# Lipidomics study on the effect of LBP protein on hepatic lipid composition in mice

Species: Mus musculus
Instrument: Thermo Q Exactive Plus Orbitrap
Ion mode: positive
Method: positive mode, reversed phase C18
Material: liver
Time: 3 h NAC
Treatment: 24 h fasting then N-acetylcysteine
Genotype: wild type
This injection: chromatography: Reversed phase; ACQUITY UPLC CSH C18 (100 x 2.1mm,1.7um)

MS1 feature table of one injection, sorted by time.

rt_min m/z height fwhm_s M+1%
1.01 289.161 8.2e5 5 -
1.01 245.135 6.5e5 7 -
1.01 409.183 6.2e5 8 15
1.01 321.130 4.9e5 9 -
1.01 257.146 4.4e5 5 -
1.01 365.156 4.3e5 8 -
1.01 231.120 4.3e5 5 -
1.01 372.271 3.9e5 7 -
1.01 267.185 3.6e5 7 -
1.04 306.263 3.8e6 9 17
1.04 284.219 1.7e6 7 16
1.04 328.245 1.4e6 8 20
1.04 500.303 1.0e6 9 35
1.04 303.177 9.7e5 8 -
1.04 268.193 9.6e5 8 -
1.04 464.282 8.9e5 12 27
1.04 317.193 8.2e5 7 -
1.04 259.151 7.2e5 8 -
1.04 554.253 6.3e5 9 32
1.04 305.135 5.6e5 8 -
1.04 482.293 4.4e5 13 36
1.04 240.193 4.3e5 5 -
1.04 348.137 4.0e5 13 -
1.04 281.195 3.9e5 9 -
1.04 430.367 3.9e5 9 31
1.04 522.285 3.7e5 9 -
1.04 560.262 3.6e5 7 -
1.06 269.201 3.1e6 9 21
1.06 319.151 7.9e5 9 -
1.06 205.097 6.1e5 10 -
1.06 337.104 5.7e5 8 -
1.06 273.166 5.1e5 9 -
1.06 446.399 4.8e5 8 -
1.06 444.383 4.6e5 8 -
1.06 363.203 4.4e5 9 -
1.06 350.289 4.0e5 8 -
1.06 295.211 4.0e5 8 -
1.06 614.261 3.9e5 5 -
1.06 331.208 3.6e5 7 -
1.06 210.050 3.6e5 8 -
1.08 332.242 2.1e6 10 21
1.08 895.712 1.2e6 8 57
1.08 300.193 1.1e6 8 22
1.08 356.276 1.0e6 12 22
1.08 893.697 7.3e5 10 53
1.08 333.166 7.3e5 8 -
1.08 897.724 7.2e5 7 42
1.08 344.218 5.8e5 8 -
1.08 268.224 5.0e5 6 -
1.08 368.230 4.9e5 6 -
1.08 919.713 4.8e5 7 50
1.08 921.725 4.7e5 7 52
1.08 943.712 4.2e5 7 -
1.08 378.320 4.0e5 6 -
1.08 869.698 3.6e5 8 47
1.08 289.141 3.6e5 9 -
1.10 358.258 1.8e6 9 22
1.10 328.224 1.7e6 7 -
1.10 312.250 1.7e6 6 20
1.10 265.111 8.9e5 14 -
1.10 347.182 4.7e5 8 -
1.10 314.232 4.5e5 6 -
1.12 334.294 4.1e6 11 21
1.12 372.250 1.0e6 7 -
1.12 241.133 6.6e5 13 -
1.14 384.273 5.4e6 12 25
1.14 360.273 2.9e6 11 -
1.14 518.310 1.1e6 9 -
1.14 570.245 6.8e5 6 -
1.14 627.363 6.3e5 5 -
1.14 202.216 6.2e5 7 -
1.16 428.218 3.1e6 10 28
1.16 537.258 1.5e6 7 36
1.16 612.331 1.2e6 9 39
1.16 499.114 1.2e6 12 -
1.16 260.258 6.9e5 9 -
1.18 227.154 9.3e6 8 21
1.18 393.285 2.7e6 9 -
1.18 463.363 2.4e6 11 45
1.18 641.358 2.3e6 7 38
1.18 376.258 2.3e6 8 -
1.18 474.284 2.1e6 14 -
1.18 414.214 2.1e6 8 -
1.18 473.263 1.9e6 17 27
1.18 397.200 1.8e6 12 -
1.18 211.122 1.7e6 11 -
1.18 449.348 9.3e5 5 -
1.18 342.263 8.1e5 15 -
1.18 282.141 7.6e5 14 -
1.18 501.296 5.8e5 7 -
1.21 400.281 6.9e6 11 25
1.21 384.307 2.9e6 11 25
1.21 546.280 1.9e6 11 -
1.21 327.007 1.6e6 9 -
1.21 444.308 1.6e6 11 -
1.21 421.316 1.2e6 9 -
1.21 770.459 1.0e6 8 -
1.21 529.326 8.5e5 13 -
1.21 501.112 4.5e5 10 -
1.22 437.192 7.8e6 17 27
